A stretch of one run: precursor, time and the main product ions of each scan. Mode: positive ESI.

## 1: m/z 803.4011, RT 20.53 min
184.0738 9
198.9657 1
270.9870 2
286.9810 1
329.0284 4
555.2207 2
575.1907 3
803.4003 100

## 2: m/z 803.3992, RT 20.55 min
184.0741 8
270.9874 2
329.0275 4
555.2217 2
575.1902 3
803.4002 100

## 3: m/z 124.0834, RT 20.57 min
79.0542 4
83.0605 8
106.0659 4
122.0971 41
124.0873 100

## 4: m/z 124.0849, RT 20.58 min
82.0648 3
83.0609 6
122.0968 35
124.0873 100

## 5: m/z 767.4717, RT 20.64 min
90.9767 12
226.9524 20
362.9270 6
489.2464 6
767.4713 100

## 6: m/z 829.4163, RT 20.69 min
226.9528 5
329.0293 5
829.4161 100

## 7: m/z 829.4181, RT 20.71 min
329.0297 5
829.4165 100

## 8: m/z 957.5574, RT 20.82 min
957.5571 100

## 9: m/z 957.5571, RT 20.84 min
85.0282 2
655.3304 3
957.5574 100

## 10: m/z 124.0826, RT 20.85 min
79.0541 7
83.0609 15
122.0970 100

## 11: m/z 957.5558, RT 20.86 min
655.3311 3
957.5560 100

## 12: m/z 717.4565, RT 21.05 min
469.2799 3
489.2489 7
717.4574 100

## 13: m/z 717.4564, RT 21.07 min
226.9534 4
242.9261 2
469.2786 3
489.2471 5
717.4569 100

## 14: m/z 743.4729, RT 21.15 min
97.0287 2
195.0032 3
226.9529 2
265.9636 3
489.2470 7
495.2939 2
743.4726 100

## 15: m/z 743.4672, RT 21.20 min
195.0039 5
226.9529 4
265.9632 7
489.2450 6
743.4724 100

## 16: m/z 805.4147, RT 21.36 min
226.9530 4
270.9866 3
329.0285 5
577.2061 3
805.4163 100

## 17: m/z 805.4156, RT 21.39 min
270.9868 4
329.0289 4
555.2195 3
577.2070 5
805.4157 100

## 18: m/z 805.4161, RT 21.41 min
329.0274 3
577.2090 3
805.4156 100

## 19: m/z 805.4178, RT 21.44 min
329.0271 4
577.2037 3
805.4146 100

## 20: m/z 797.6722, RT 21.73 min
543.4421 4
797.6647 100

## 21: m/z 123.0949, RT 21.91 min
62.9290 10
64.9271 6
77.0385 6
79.0544 6
82.0655 6
83.0605 8
106.0655 8
107.0726 4
123.0920 100

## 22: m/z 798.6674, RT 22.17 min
543.4391 9
798.6667 100

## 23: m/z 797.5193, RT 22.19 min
797.5202 11
797.6636 100

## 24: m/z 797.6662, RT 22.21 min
543.4391 9
797.6631 100

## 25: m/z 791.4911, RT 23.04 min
723.5034 100
724.5055 49
725.5082 14

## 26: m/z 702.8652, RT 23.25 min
90.9767 35
226.9522 100
294.9398 10
362.9278 26
430.9134 5

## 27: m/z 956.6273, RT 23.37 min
429.2074 8
430.2146 13
444.2325 13
457.2397 15
458.2452 9
459.2156 8
460.2244 10
485.2330 14
486.2037 12
503.2435 20
504.2478 10
515.2437 13
531.2396 12
591.2607 100
592.2643 29
869.5582 29
870.5601 19
956.6262 25

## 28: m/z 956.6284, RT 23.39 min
430.2152 15
444.2305 13
457.2391 16
458.2448 9
459.2164 10
472.2271 9
485.2342 16
486.2381 9
503.2450 25
504.2481 9
515.2440 14
531.2393 17
591.2606 100
592.2641 36
593.2684 9
869.5569 33
870.5610 23
956.6265 26

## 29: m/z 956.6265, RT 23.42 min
429.2079 7
444.2304 13
457.2385 12
459.2181 16
460.2256 8
472.2245 7
485.2337 17
486.2049 11
486.2389 12
503.2444 22
515.2452 10
531.2385 15
591.2615 100
592.2632 45
593.2696 9
869.5573 30
870.5614 21
956.6277 24

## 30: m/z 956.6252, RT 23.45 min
430.2159 9
444.2312 10
457.2387 12
459.2179 8
460.2228 10
472.2281 7
485.2359 13
487.2127 7
503.2448 16
515.2446 8
531.2389 10
591.2605 100
592.2640 36
593.2651 7
823.6795 7
869.5590 32
870.5604 20
956.6264 20

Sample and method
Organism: Pseudo-nitzschia multistriata
Mass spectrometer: Bruker Daltonics maXis series
Medium: artificial sea water
Material: cell pellet endo-metabolites
Data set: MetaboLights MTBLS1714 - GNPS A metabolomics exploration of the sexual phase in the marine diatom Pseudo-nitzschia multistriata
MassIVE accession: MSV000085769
